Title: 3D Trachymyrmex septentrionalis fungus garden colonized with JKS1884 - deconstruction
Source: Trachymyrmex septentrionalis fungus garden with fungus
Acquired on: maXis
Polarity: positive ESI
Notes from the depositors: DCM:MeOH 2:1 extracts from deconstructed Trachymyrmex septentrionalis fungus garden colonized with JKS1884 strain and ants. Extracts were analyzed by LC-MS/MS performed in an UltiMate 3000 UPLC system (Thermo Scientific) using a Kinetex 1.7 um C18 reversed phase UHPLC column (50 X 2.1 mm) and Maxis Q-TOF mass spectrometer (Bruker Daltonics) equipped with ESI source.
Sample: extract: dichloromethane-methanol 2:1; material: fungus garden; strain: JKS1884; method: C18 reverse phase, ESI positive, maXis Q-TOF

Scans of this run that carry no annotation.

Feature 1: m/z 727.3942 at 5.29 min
m/z | height
--- | ---
217.0760 | 23
229.0755 | 61
247.0851 | 100
255.0885 | 19
257.0694 | 23
259.0843 | 43
271.0859 | 27
273.1001 | 23
275.0811 | 18
283.0862 | 20

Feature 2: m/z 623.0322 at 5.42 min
m/z | height
--- | ---
393.9702 | 21
413.9763 | 11
415.9720 | 13
455.9863 | 19
475.9927 | 19
477.9883 | 41
540.0055 | 91
541.0093 | 11
558.0165 | 32
623.0310 | 100

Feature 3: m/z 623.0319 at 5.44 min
m/z | height
--- | ---
393.9695 | 20
413.9755 | 14
415.9737 | 16
455.9880 | 15
475.9919 | 23
477.9885 | 40
540.0056 | 100
541.0083 | 13
558.0161 | 33
623.0303 | 100

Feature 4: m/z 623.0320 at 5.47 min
m/z | height
--- | ---
393.9696 | 22
413.9771 | 14
415.9718 | 15
455.9865 | 17
475.9918 | 23
477.9887 | 42
540.0052 | 96
541.0059 | 12
558.0154 | 32
623.0313 | 100

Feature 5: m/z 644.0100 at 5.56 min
m/z | height
--- | ---
191.1165 | 5
279.2297 | 5
315.1939 | 5
331.1883 | 100
332.1865 | 22
333.1998 | 22
334.2119 | 8
335.2198 | 23
363.2189 | 6
644.0168 | 10

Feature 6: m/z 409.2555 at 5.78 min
m/z | height
--- | ---
113.0202 | 14
156.0391 | 47
169.0491 | 87
170.0573 | 24
183.0636 | 47
211.0973 | 13
225.1084 | 45
226.1131 | 29
280.1605 | 74
321.1667 | 100

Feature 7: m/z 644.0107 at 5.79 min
m/z | height
--- | ---
197.1306 | 8
249.1622 | 9
264.0758 | 8
309.2028 | 11
331.1843 | 8
332.3095 | 10
333.2021 | 100
334.2109 | 15
335.2182 | 18
351.2273 | 8

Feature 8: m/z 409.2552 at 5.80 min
m/z | height
--- | ---
145.1034 | 8
156.0380 | 16
169.0477 | 54
170.0532 | 9
183.0620 | 11
280.1621 | 23
281.1349 | 100
282.1441 | 12
321.1660 | 49
322.1720 | 21

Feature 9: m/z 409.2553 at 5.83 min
m/z | height
--- | ---
131.0879 | 4
157.0985 | 3
194.1028 | 4
269.1341 | 4
281.1324 | 12
282.1362 | 4
295.1369 | 4
321.1676 | 100
322.1716 | 23
407.3147 | 3

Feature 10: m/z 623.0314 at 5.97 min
m/z | height
--- | ---
393.9690 | 24
413.9762 | 14
415.9726 | 13
455.9857 | 20
475.9925 | 21
477.9897 | 39
540.0059 | 100
541.0076 | 12
558.0162 | 30
623.0311 | 98

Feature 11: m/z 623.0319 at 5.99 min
m/z | height
--- | ---
393.9702 | 20
413.9770 | 14
415.9716 | 15
455.9867 | 21
475.9941 | 22
477.9888 | 43
540.0055 | 100
541.0077 | 12
558.0178 | 31
623.0325 | 90

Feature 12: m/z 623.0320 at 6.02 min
m/z | height
--- | ---
331.9531 | 12
393.9698 | 25
413.9754 | 14
415.9712 | 16
455.9862 | 17
475.9935 | 24
477.9880 | 40
540.0048 | 100
558.0153 | 32
623.0317 | 95

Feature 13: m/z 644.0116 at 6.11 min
m/z | height
--- | ---
135.0785 | 13
206.1278 | 100
207.1337 | 2
223.1343 | 3
238.1158 | 3
247.1304 | 3
315.1908 | 3
333.2019 | 14
335.2185 | 34
336.2263 | 3

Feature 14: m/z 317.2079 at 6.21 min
m/z | height
--- | ---
105.0731 | 9
106.0783 | 6
107.0862 | 11
109.1056 | 10
143.0770 | 5
145.1040 | 7
197.1315 | 10
201.1644 | 7
215.1746 | 6
317.2051 | 100

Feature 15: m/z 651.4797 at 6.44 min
m/z | height
--- | ---
166.0968 | 7
177.1251 | 60
178.1287 | 6
195.0997 | 7
195.1355 | 10
207.0987 | 5
221.1137 | 4
319.2232 | 9
337.2343 | 100
338.2376 | 21

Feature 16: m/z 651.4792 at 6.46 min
m/z | height
--- | ---
166.0969 | 9
177.1248 | 77
178.1273 | 7
195.0998 | 11
195.1360 | 17
207.0991 | 9
221.1152 | 5
319.2245 | 13
337.2337 | 100
338.2365 | 21

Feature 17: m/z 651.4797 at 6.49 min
m/z | height
--- | ---
207.0986 | 100
208.1024 | 11
319.2245 | 3
337.2333 | 34
338.2373 | 7

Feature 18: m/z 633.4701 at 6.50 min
m/z | height
--- | ---
207.0992 | 22
208.1017 | 2
317.2074 | 8
318.2120 | 2
319.2233 | 100
320.2270 | 21
321.2303 | 2
337.2344 | 7
338.2379 | 1

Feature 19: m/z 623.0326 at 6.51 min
m/z | height
--- | ---
331.9535 | 16
393.9694 | 24
413.9750 | 17
415.9697 | 15
455.9875 | 22
475.9911 | 24
477.9887 | 39
540.0047 | 100
558.0152 | 36
623.0315 | 90

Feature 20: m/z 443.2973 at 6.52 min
m/z | height
--- | ---
145.1034 | 11
147.1151 | 12
159.1168 | 15
161.0951 | 11
171.1120 | 12
173.1348 | 12
189.1620 | 14
197.1350 | 14
225.1279 | 11
443.2987 | 100

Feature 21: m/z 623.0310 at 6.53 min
m/z | height
--- | ---
331.9523 | 11
393.9700 | 24
413.9757 | 18
415.9721 | 14
455.9877 | 21
475.9929 | 27
477.9887 | 46
540.0060 | 100
558.0159 | 30
623.0316 | 88

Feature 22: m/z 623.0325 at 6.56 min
m/z | height
--- | ---
331.9537 | 10
393.9691 | 23
413.9760 | 16
415.9738 | 13
455.9864 | 19
475.9923 | 27
477.9885 | 34
540.0061 | 100
558.0162 | 38
623.0319 | 96

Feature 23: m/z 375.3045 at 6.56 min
m/z | height
--- | ---
157.1035 | 32
195.1160 | 32
197.1327 | 29
209.1321 | 45
223.1444 | 42
235.1495 | 58
249.1632 | 100
250.1710 | 92
251.1769 | 58
375.2996 | 71

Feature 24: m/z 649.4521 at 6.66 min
m/z | height
--- | ---
133.1018 | 7
175.1091 | 4
176.0518 | 4
187.1124 | 7
228.1478 | 4
289.1762 | 6
305.1328 | 5
335.2248 | 7
647.4309 | 6
649.4523 | 100

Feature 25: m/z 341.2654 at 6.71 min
m/z | height
--- | ---
119.0866 | 6
159.1157 | 5
168.1480 | 4
266.2821 | 5
278.1757 | 4
282.3117 | 13
283.2600 | 5
323.1244 | 4
339.2247 | 4
341.2654 | 100

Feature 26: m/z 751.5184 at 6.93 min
m/z | height
--- | ---
163.1113 | 4
184.0734 | 6
193.1232 | 5
207.1037 | 4
277.1424 | 4
284.3358 | 4
380.2588 | 4
431.2263 | 5
465.2097 | 4
751.5185 | 100

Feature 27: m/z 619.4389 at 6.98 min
m/z | height
--- | ---
331.9533 | 6
393.9699 | 13
413.9754 | 9
415.9730 | 7
455.9866 | 8
475.9921 | 11
477.9889 | 22
540.0051 | 58
558.0170 | 16
619.4384 | 100

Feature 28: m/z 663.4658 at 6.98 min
m/z | height
--- | ---
163.1138 | 6
207.1033 | 5
293.1682 | 4
298.3441 | 14
315.2090 | 4
333.2234 | 4
334.2663 | 4
335.2269 | 5
622.0201 | 5
663.4641 | 100

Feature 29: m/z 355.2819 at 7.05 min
m/z | height
--- | ---
109.1005 | 1
135.0771 | 1
282.3154 | 1
296.3298 | 20
297.3291 | 4
298.3432 | 1
338.3773 | 36
339.3819 | 8
340.3814 | 1
355.2818 | 100

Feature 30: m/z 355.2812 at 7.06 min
m/z | height
--- | ---
100.1133 | 2
282.3137 | 2
296.3300 | 24
297.3350 | 5
298.3409 | 1
336.3607 | 1
338.3766 | 61
339.3812 | 14
340.3878 | 1
355.2809 | 100

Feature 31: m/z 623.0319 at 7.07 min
m/z | height
--- | ---
331.9547 | 12
393.9704 | 19
413.9762 | 13
415.9709 | 13
455.9870 | 19
475.9943 | 22
477.9894 | 39
540.0062 | 90
558.0142 | 28
623.0319 | 100

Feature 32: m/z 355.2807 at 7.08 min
m/z | height
--- | ---
100.1118 | 2
258.1697 | 2
282.3130 | 2
284.3264 | 1
296.3311 | 33
297.3371 | 6
338.3772 | 100
339.3800 | 20
340.3912 | 2
355.2807 | 27

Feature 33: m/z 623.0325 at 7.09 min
m/z | height
--- | ---
393.9688 | 24
413.9767 | 15
415.9726 | 14
455.9882 | 20
475.9944 | 22
477.9880 | 43
540.0061 | 100
541.0057 | 11
558.0157 | 33
623.0322 | 97

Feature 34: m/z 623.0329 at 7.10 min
m/z | height
--- | ---
331.9535 | 13
393.9699 | 26
413.9753 | 15
415.9711 | 14
455.9865 | 25
475.9932 | 25
477.9898 | 40
540.0056 | 100
558.0159 | 39
623.0316 | 92

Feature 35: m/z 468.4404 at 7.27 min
m/z | height
--- | ---
102.0944 | 25
311.2941 | 69
312.2964 | 16
313.2995 | 5
328.3204 | 25
368.3513 | 100
369.3546 | 30
394.3794 | 4
466.2990 | 11
468.4361 | 40

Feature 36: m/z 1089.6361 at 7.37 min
m/z | height
--- | ---
599.3447 | 19
629.3659 | 25
643.3743 | 19
666.6406 | 34
725.3793 | 22
825.4719 | 21
931.5472 | 36
1055.6245 | 25
1087.6293 | 19
1089.6295 | 100

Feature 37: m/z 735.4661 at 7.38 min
m/z | height
--- | ---
263.1259 | 46
333.2032 | 33
407.2370 | 59
423.2338 | 51
435.2336 | 45
447.2353 | 100
487.2665 | 48
575.3580 | 55
607.3448 | 46
647.3761 | 38

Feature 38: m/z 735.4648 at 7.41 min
m/z | height
--- | ---
445.2541 | 18
447.2341 | 63
451.3174 | 100
452.3199 | 73
461.2503 | 24
487.2664 | 34
557.3447 | 17
575.3546 | 26
607.3425 | 23
647.3771 | 32

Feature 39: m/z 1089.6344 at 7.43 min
m/z | height
--- | ---
333.2021 | 24
615.3549 | 31
643.3756 | 27
666.6428 | 55
737.4455 | 24
767.4448 | 28
1055.6282 | 28
1057.6432 | 26
1087.6334 | 28
1089.6309 | 100

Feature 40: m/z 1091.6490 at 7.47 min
m/z | height
--- | ---
331.1913 | 19
589.3282 | 29
666.6335 | 37
931.5579 | 27
933.5574 | 38
934.5622 | 31
1045.6062 | 19
1055.6304 | 22
1089.6322 | 54
1091.6517 | 100

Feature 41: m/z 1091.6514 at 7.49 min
m/z | height
--- | ---
589.3316 | 17
613.3320 | 16
773.4471 | 18
899.5408 | 16
931.5436 | 20
933.5551 | 55
934.5681 | 22
1045.6165 | 24
1089.6357 | 27
1091.6547 | 100

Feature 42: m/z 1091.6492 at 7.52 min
m/z | height
--- | ---
333.2029 | 31
589.3327 | 29
601.3273 | 27
613.3268 | 29
666.6326 | 30
931.5455 | 30
933.5408 | 36
934.5492 | 27
1089.6371 | 77
1091.6482 | 100

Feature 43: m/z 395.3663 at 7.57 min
m/z | height
--- | ---
157.1051 | 20
159.1193 | 24
173.0978 | 25
173.1335 | 24
183.1170 | 45
195.1144 | 26
250.1710 | 39
251.1736 | 20
377.3222 | 100
378.3149 | 25

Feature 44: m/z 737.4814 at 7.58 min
m/z | height
--- | ---
223.1318 | 51
263.1236 | 47
335.1483 | 53
423.2359 | 56
435.2331 | 51
447.2359 | 62
573.3350 | 56
577.3768 | 80
607.3454 | 48
737.4792 | 100

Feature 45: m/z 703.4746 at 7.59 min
m/z | height
--- | ---
261.2582 | 54
336.2877 | 77
350.2699 | 50
382.2951 | 46
391.2439 | 42
575.3593 | 47
610.5222 | 42
615.3886 | 100
656.5249 | 57
703.4697 | 51

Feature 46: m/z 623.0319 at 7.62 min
m/z | height
--- | ---
393.9701 | 26
413.9753 | 14
415.9742 | 13
455.9874 | 20
475.9925 | 25
477.9897 | 41
540.0058 | 100
541.0091 | 13
558.0178 | 36
623.0334 | 85

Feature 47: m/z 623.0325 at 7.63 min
m/z | height
--- | ---
393.9696 | 24
413.9780 | 16
415.9735 | 15
455.9887 | 23
475.9924 | 21
477.9902 | 37
540.0061 | 100
541.0098 | 13
558.0165 | 32
623.0329 | 90

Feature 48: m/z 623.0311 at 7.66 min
m/z | height
--- | ---
393.9695 | 22
413.9771 | 16
415.9707 | 14
455.9868 | 20
475.9923 | 28
477.9881 | 45
540.0048 | 100
541.0058 | 14
558.0173 | 35
623.0320 | 97

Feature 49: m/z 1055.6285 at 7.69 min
m/z | height
--- | ---
629.3639 | 59
653.3662 | 50
739.4402 | 79
741.4474 | 69
793.4796 | 51
811.4611 | 52
899.5482 | 54
901.5674 | 55
971.5657 | 47
1055.6367 | 100

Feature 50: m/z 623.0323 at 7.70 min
m/z | height
--- | ---
393.9694 | 21
413.9751 | 13
415.9713 | 13
455.9883 | 17
475.9941 | 19
477.9879 | 37
540.0059 | 100
541.0069 | 11
558.0163 | 34
623.0319 | 94

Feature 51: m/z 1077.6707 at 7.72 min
m/z | height
--- | ---
333.2048 | 9
571.3285 | 9
645.3659 | 11
755.4601 | 13
899.5541 | 9
917.5565 | 22
918.5628 | 11
933.5651 | 10
1075.6538 | 31
1077.6704 | 100

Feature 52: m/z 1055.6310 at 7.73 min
m/z | height
--- | ---
331.1885 | 47
629.3804 | 52
639.3950 | 34
669.3993 | 37
683.4103 | 39
753.4591 | 36
851.4880 | 35
863.5314 | 33
897.5331 | 36
1055.6366 | 100

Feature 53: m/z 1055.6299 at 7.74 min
m/z | height
--- | ---
629.3716 | 41
643.3813 | 30
653.3741 | 29
667.3923 | 32
669.3929 | 31
681.4008 | 38
683.4001 | 30
753.4565 | 39
865.5234 | 35
1055.6267 | 100

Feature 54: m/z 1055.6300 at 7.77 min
m/z | height
--- | ---
331.1895 | 64
557.3378 | 57
641.3727 | 60
753.4473 | 64
779.4669 | 53
811.4703 | 76
899.5316 | 62
899.5748 | 62
971.5611 | 69
1055.6416 | 100

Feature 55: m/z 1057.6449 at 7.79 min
m/z | height
--- | ---
629.3653 | 43
683.4116 | 22
741.4470 | 32
795.4980 | 24
811.4622 | 36
865.5358 | 31
899.5518 | 35
900.5594 | 22
969.5565 | 25
1057.6478 | 100

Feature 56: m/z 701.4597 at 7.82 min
m/z | height
--- | ---
223.1307 | 70
335.2188 | 99
391.2422 | 49
463.2657 | 86
487.2653 | 66
527.2933 | 77
567.3288 | 50
575.3583 | 100
613.3718 | 59
615.3893 | 56

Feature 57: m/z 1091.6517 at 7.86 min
m/z | height
--- | ---
207.0987 | 24
389.2290 | 23
503.2557 | 30
589.3290 | 32
601.3395 | 22
603.3518 | 23
629.3773 | 30
683.3764 | 22
933.5649 | 24
1091.6519 | 100

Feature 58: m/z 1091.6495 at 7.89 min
m/z | height
--- | ---
477.2474 | 36
589.3389 | 53
613.3310 | 29
615.3481 | 39
629.3639 | 34
641.3666 | 40
741.4567 | 35
773.4557 | 29
933.5547 | 60
1091.6545 | 100

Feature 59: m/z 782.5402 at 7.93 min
m/z | height
--- | ---
184.0744 | 100
185.0396 | 8
201.0373 | 45
203.0502 | 24
312.1181 | 10
320.2575 | 28
390.2998 | 17
404.3112 | 16
582.3632 | 10
782.5389 | 22

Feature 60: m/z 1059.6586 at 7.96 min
m/z | height
--- | ---
629.3647 | 21
643.3749 | 23
813.4809 | 23
901.5615 | 35
902.5639 | 24
971.5732 | 28
973.5919 | 21
1025.6536 | 22
1057.6454 | 38
1059.6604 | 100

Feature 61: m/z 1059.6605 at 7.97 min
m/z | height
--- | ---
589.3392 | 20
629.3652 | 18
643.3812 | 24
741.4378 | 18
813.4828 | 21
901.5619 | 39
902.5673 | 24
971.5729 | 30
1057.6439 | 17
1059.6635 | 100

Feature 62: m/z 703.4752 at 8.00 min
m/z | height
--- | ---
211.0584 | 36
223.1290 | 61
335.2161 | 62
351.1772 | 36
391.2436 | 49
463.2687 | 100
527.2969 | 63
597.3762 | 65
615.3843 | 100
616.3881 | 47

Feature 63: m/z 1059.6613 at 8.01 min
m/z | height
--- | ---
589.3303 | 30
613.3373 | 22
627.3489 | 24
741.4549 | 32
755.4683 | 23
901.5660 | 49
902.5630 | 20
971.5703 | 25
1013.6265 | 23
1059.6631 | 100

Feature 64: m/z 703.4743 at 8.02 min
m/z | height
--- | ---
207.0992 | 22
211.0601 | 22
263.1253 | 29
446.2630 | 25
463.2660 | 62
475.2639 | 20
487.2652 | 100
488.2718 | 29
575.3529 | 46
615.3824 | 43

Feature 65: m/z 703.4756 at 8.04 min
m/z | height
--- | ---
207.1004 | 38
263.1248 | 37
335.1462 | 36
423.2380 | 29
435.2405 | 30
445.2581 | 30
463.2665 | 71
487.2664 | 100
557.3414 | 40
575.3521 | 63

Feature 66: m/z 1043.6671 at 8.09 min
m/z | height
--- | ---
701.4565 | 28
743.4582 | 27
771.4648 | 26
883.5570 | 28
885.5749 | 30
886.5869 | 29
953.5540 | 25
955.5786 | 25
1041.6537 | 45
1043.6677 | 100

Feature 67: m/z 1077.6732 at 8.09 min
m/z | height
--- | ---
589.3256 | 23
631.3486 | 22
657.3461 | 23
733.4516 | 22
743.4741 | 28
745.4526 | 21
761.4391 | 23
905.5536 | 38
1075.6689 | 40
1077.6743 | 100

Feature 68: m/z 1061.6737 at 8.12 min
m/z | height
--- | ---
333.2011 | 15
603.3519 | 14
629.3709 | 17
755.4721 | 15
813.4791 | 15
901.5662 | 21
973.5866 | 65
974.5917 | 35
1059.6628 | 31
1061.6759 | 100

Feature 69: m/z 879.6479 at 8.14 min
m/z | height
--- | ---
119.0852 | 4
133.1006 | 4
378.3235 | 5
441.3723 | 40
442.3743 | 8
451.3164 | 100
452.3203 | 23
453.3185 | 4
469.3232 | 4
470.3304 | 4

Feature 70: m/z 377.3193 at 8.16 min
m/z | height
--- | ---
157.1020 | 100
158.1081 | 11
159.1163 | 56
197.1291 | 13
199.1545 | 12
211.1487 | 13
237.1660 | 12
252.1811 | 10
375.3060 | 12
377.3168 | 56

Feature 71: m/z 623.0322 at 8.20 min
m/z | height
--- | ---
393.9696 | 18
415.9726 | 14
455.9860 | 21
475.9936 | 22
477.9893 | 35
540.0051 | 100
541.0047 | 12
558.0157 | 30
620.7034 | 20
623.0328 | 86

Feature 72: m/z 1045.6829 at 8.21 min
m/z | height
--- | ---
629.3659 | 9
773.4827 | 10
797.4833 | 10
885.5739 | 20
886.5768 | 10
917.5620 | 10
957.5969 | 32
958.5917 | 17
1043.6610 | 20
1045.6826 | 100

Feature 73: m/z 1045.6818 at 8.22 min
m/z | height
--- | ---
755.4697 | 11
797.4832 | 11
811.4934 | 9
885.5739 | 14
886.5789 | 9
957.5912 | 42
958.5964 | 25
959.5984 | 9
1043.6619 | 12
1045.6807 | 100

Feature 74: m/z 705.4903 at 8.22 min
m/z | height
--- | ---
207.0989 | 17
463.2657 | 67
464.2676 | 17
475.2661 | 20
487.2668 | 100
488.2702 | 27
557.3439 | 28
575.3547 | 48
617.4030 | 59
618.4063 | 23

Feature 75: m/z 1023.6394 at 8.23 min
m/z | height
--- | ---
340.3928 | 100
341.3960 | 25
669.3899 | 6
739.4358 | 6
779.4824 | 6
781.4892 | 8
865.5440 | 8
869.5825 | 7
939.5909 | 7
1023.6307 | 10

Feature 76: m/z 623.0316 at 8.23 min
m/z | height
--- | ---
393.9680 | 17
413.9760 | 13
415.9728 | 13
455.9866 | 17
475.9924 | 16
477.9880 | 35
540.0061 | 97
558.0178 | 27
620.7049 | 12
623.0311 | 100

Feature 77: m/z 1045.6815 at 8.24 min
m/z | height
--- | ---
589.3383 | 19
715.4442 | 15
739.4698 | 18
741.4528 | 16
755.4658 | 19
885.5702 | 23
957.5920 | 37
958.5941 | 24
1043.6720 | 28
1045.6835 | 100

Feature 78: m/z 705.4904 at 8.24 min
m/z | height
--- | ---
263.1243 | 57
335.1449 | 42
423.2330 | 75
435.2329 | 60
463.2634 | 67
487.2653 | 100
557.3456 | 67
575.3550 | 94
577.3661 | 44
617.4034 | 60

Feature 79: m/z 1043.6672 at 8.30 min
m/z | height
--- | ---
697.4223 | 24
715.4353 | 21
729.4542 | 23
795.4704 | 20
883.5579 | 31
955.5746 | 31
956.5816 | 26
957.5818 | 31
958.5950 | 21
1043.6666 | 100

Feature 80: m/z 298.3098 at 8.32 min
m/z | height
--- | ---
123.1173 | 5
138.1276 | 5
174.1391 | 4
209.1248 | 5
298.3080 | 100

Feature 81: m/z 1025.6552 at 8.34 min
m/z | height
--- | ---
333.2025 | 30
627.3851 | 30
669.3948 | 60
779.4684 | 57
781.4819 | 41
867.5570 | 46
868.5615 | 32
937.5712 | 32
939.5764 | 44
1025.6547 | 100

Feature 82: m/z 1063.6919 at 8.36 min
m/z | height
--- | ---
589.3333 | 10
627.3481 | 8
743.4706 | 11
773.4473 | 8
903.5834 | 27
904.5832 | 11
917.5968 | 8
933.5573 | 12
1061.6729 | 17
1063.6934 | 100

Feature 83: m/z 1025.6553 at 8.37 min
m/z | height
--- | ---
589.3309 | 43
629.3647 | 85
669.3996 | 62
739.4633 | 47
741.4500 | 47
779.4753 | 45
939.5781 | 43
940.5815 | 43
941.5998 | 62
1025.6523 | 100

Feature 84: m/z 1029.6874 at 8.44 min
m/z | height
--- | ---
335.2199 | 19
717.4595 | 31
757.4861 | 17
869.5823 | 30
870.5772 | 17
883.5890 | 15
901.5699 | 22
941.5971 | 49
942.6016 | 27
1029.6891 | 100

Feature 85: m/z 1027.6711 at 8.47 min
m/z | height
--- | ---
335.2193 | 34
629.3710 | 37
669.3958 | 40
781.4832 | 100
782.4964 | 48
869.5717 | 49
939.5806 | 76
940.5844 | 39
941.5940 | 44
1027.6730 | 96

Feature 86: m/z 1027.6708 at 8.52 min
m/z | height
--- | ---
445.2524 | 21
589.3372 | 25
629.3669 | 46
741.4587 | 40
781.4830 | 21
869.5754 | 31
939.5817 | 36
941.5941 | 27
981.6325 | 21
1027.6724 | 100

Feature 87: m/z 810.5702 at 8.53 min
m/z | height
--- | ---
109.1025 | 6
348.2869 | 6
354.4081 | 69
355.4121 | 11
384.1627 | 11
666.4182 | 100
667.4246 | 36
778.5488 | 6
792.5664 | 8
810.5700 | 16

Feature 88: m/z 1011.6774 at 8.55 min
m/z | height
--- | ---
477.3699 | 31
559.4523 | 81
560.4518 | 32
605.4555 | 100
606.4544 | 32
741.4584 | 22
853.5798 | 23
923.5894 | 18
925.6000 | 21
1011.6793 | 75

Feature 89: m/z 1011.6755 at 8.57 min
m/z | height
--- | ---
477.3758 | 36
559.4457 | 88
560.4589 | 47
605.4550 | 87
629.3608 | 30
851.5671 | 30
923.5916 | 41
924.5831 | 31
925.5993 | 30
1011.6803 | 100

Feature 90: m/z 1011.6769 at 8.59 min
m/z | height
--- | ---
429.3757 | 21
669.4138 | 20
755.4658 | 21
851.5645 | 21
885.5826 | 21
921.5913 | 21
923.5925 | 42
925.6000 | 36
1009.6598 | 24
1011.6833 | 100

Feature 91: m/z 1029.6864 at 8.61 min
m/z | height
--- | ---
335.2185 | 29
669.4006 | 19
755.4683 | 22
853.5067 | 39
854.5125 | 25
941.5995 | 100
942.5986 | 62
943.6072 | 24
1027.6747 | 23
1029.6892 | 68

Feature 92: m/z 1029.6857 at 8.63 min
m/z | height
--- | ---
335.2181 | 32
571.3609 | 22
629.3662 | 28
781.4891 | 35
853.5051 | 49
854.5095 | 26
941.5962 | 100
942.5992 | 60
943.6049 | 22
1029.6898 | 85

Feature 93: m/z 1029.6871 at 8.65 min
m/z | height
--- | ---
335.2188 | 28
629.3691 | 35
781.4895 | 40
782.4913 | 24
795.5001 | 25
853.5064 | 32
869.5771 | 23
941.5986 | 100
942.5997 | 62
1029.6875 | 97

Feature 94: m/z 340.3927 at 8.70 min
m/z | height
--- | ---
105.0703 | 1
107.0858 | 1
219.1743 | 1
296.3281 | 1
297.3391 | 1
338.3405 | 14
340.3933 | 100

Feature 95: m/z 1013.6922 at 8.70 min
m/z | height
--- | ---
629.3704 | 23
741.4817 | 20
797.4999 | 27
837.5239 | 27
853.5721 | 21
885.5753 | 21
907.5921 | 35
925.6035 | 93
926.6085 | 60
1013.6906 | 100

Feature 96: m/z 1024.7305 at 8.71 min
m/z | height
--- | ---
145.1017 | 57
147.1186 | 60
149.1333 | 58
261.2194 | 66
277.2151 | 67
589.3337 | 78
629.3622 | 81
739.4717 | 75
741.4560 | 100
901.5646 | 64

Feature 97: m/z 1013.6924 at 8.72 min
m/z | height
--- | ---
335.2175 | 27
701.4581 | 30
741.4908 | 43
765.4937 | 25
781.4908 | 23
853.5775 | 39
854.5787 | 22
925.6039 | 100
926.6076 | 56
1013.6887 | 99

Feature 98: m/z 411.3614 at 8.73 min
m/z | height
--- | ---
119.0869 | 10
145.0996 | 11
147.1152 | 7
157.1018 | 8
175.1135 | 7
352.3942 | 38
353.3978 | 31
394.4397 | 100
395.4485 | 18
397.3484 | 8

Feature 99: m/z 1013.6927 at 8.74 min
m/z | height
--- | ---
559.4537 | 60
605.4560 | 55
741.4682 | 27
797.4875 | 26
885.5750 | 40
923.5851 | 27
925.6016 | 59
926.6000 | 35
1011.6744 | 30
1013.6925 | 100

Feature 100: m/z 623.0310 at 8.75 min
m/z | height
--- | ---
393.9706 | 21
413.9751 | 13
415.9737 | 12
455.9879 | 21
475.9932 | 21
477.9901 | 35
540.0060 | 97
558.0186 | 31
620.7063 | 37
623.0317 | 100

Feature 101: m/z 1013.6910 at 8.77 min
m/z | height
--- | ---
335.2191 | 26
725.4546 | 25
741.4748 | 28
851.5591 | 30
885.5680 | 30
923.5865 | 64
924.5908 | 35
925.5991 | 55
1011.6812 | 61
1013.6927 | 100

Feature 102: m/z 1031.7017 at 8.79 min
m/z | height
--- | ---
433.2539 | 19
629.3709 | 22
717.4545 | 20
769.4878 | 45
770.4874 | 20
857.5757 | 41
943.6127 | 88
944.6170 | 55
1029.6908 | 49
1031.6978 | 100

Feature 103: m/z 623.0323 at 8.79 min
m/z | height
--- | ---
393.9712 | 21
413.9749 | 14
415.9710 | 14
455.9870 | 16
475.9938 | 22
477.9882 | 37
540.0047 | 92
558.0167 | 32
620.7057 | 45
623.0316 | 100

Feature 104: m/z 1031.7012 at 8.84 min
m/z | height
--- | ---
589.3348 | 21
629.3662 | 28
741.4573 | 23
755.4730 | 15
813.4833 | 18
871.5866 | 17
901.5638 | 18
943.6143 | 57
944.6206 | 32
1031.7009 | 100

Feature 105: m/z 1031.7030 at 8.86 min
m/z | height
--- | ---
557.3414 | 28
589.3365 | 35
629.3708 | 29
741.4590 | 27
743.4730 | 34
781.4862 | 32
869.5829 | 29
903.5818 | 38
943.6139 | 30
1031.7050 | 100

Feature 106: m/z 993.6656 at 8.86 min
m/z | height
--- | ---
333.2007 | 49
571.3555 | 69
595.3565 | 43
709.4352 | 43
779.4757 | 52
819.5136 | 58
859.5344 | 60
907.5999 | 79
947.6225 | 65
993.6636 | 100

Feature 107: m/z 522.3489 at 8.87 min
m/z | height
--- | ---
268.2999 | 68
270.3183 | 86
282.3137 | 55
296.3303 | 70
309.1126 | 64
310.1008 | 86
313.2672 | 53
328.3592 | 98
366.1648 | 66
520.5798 | 100

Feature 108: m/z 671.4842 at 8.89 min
m/z | height
--- | ---
209.1159 | 20
223.1313 | 19
337.2745 | 19
431.2760 | 56
542.3943 | 48
543.3966 | 20
583.3980 | 100
584.4023 | 51
653.4747 | 26
671.4811 | 35

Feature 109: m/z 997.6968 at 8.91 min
m/z | height
--- | ---
335.2190 | 20
757.4859 | 21
821.5176 | 34
822.5216 | 16
891.5980 | 30
892.6040 | 18
909.6077 | 100
910.6137 | 57
911.6152 | 18
997.6953 | 39

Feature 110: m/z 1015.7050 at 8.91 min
m/z | height
--- | ---
629.3605 | 22
741.4860 | 27
797.4751 | 22
885.5751 | 41
886.5671 | 20
925.6021 | 34
926.6134 | 34
927.6110 | 48
1013.6879 | 44
1015.7039 | 100

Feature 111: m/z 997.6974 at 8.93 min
m/z | height
--- | ---
335.2167 | 23
727.4760 | 21
757.4860 | 29
797.5164 | 20
821.5193 | 28
891.5961 | 31
892.5974 | 19
909.6070 | 100
910.6075 | 58
997.6969 | 62

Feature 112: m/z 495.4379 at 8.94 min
m/z | height
--- | ---
109.1015 | 9
119.0857 | 5
149.1087 | 6
163.1089 | 5
270.3132 | 6
302.2815 | 6
408.4527 | 6
450.4762 | 5
493.5405 | 5
495.4374 | 100

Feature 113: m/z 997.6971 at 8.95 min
m/z | height
--- | ---
335.2189 | 36
757.4856 | 58
758.4927 | 25
781.4883 | 43
851.5747 | 27
869.5766 | 49
891.5986 | 30
909.6061 | 100
910.6149 | 61
997.6954 | 100

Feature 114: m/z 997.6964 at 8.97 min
m/z | height
--- | ---
335.2197 | 39
757.4855 | 60
758.4918 | 33
781.4888 | 71
869.5764 | 81
870.5765 | 44
907.5891 | 33
909.6031 | 100
910.6100 | 47
997.6901 | 91

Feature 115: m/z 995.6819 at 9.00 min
m/z | height
--- | ---
335.2154 | 56
757.4841 | 39
781.4907 | 33
821.5234 | 50
869.5717 | 46
907.5871 | 100
908.5941 | 54
909.6089 | 63
910.6138 | 38
995.6794 | 87

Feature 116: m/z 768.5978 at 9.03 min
m/z | height
--- | ---
144.1021 | 12
236.1479 | 43
474.3755 | 100
475.3788 | 22
496.3592 | 13
512.3595 | 39
734.6033 | 39
735.5950 | 24
750.5847 | 52
751.5919 | 28

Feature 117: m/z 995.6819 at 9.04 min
m/z | height
--- | ---
445.2574 | 47
629.3622 | 72
669.3954 | 86
709.4243 | 67
757.4817 | 54
779.4703 | 66
781.4918 | 82
867.5582 | 49
909.6081 | 54
995.6846 | 100

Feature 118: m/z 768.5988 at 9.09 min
m/z | height
--- | ---
236.1494 | 80
456.3673 | 19
474.3764 | 100
475.3846 | 35
512.3622 | 34
513.3602 | 17
734.5921 | 46
735.5983 | 34
750.5840 | 58
751.5949 | 33
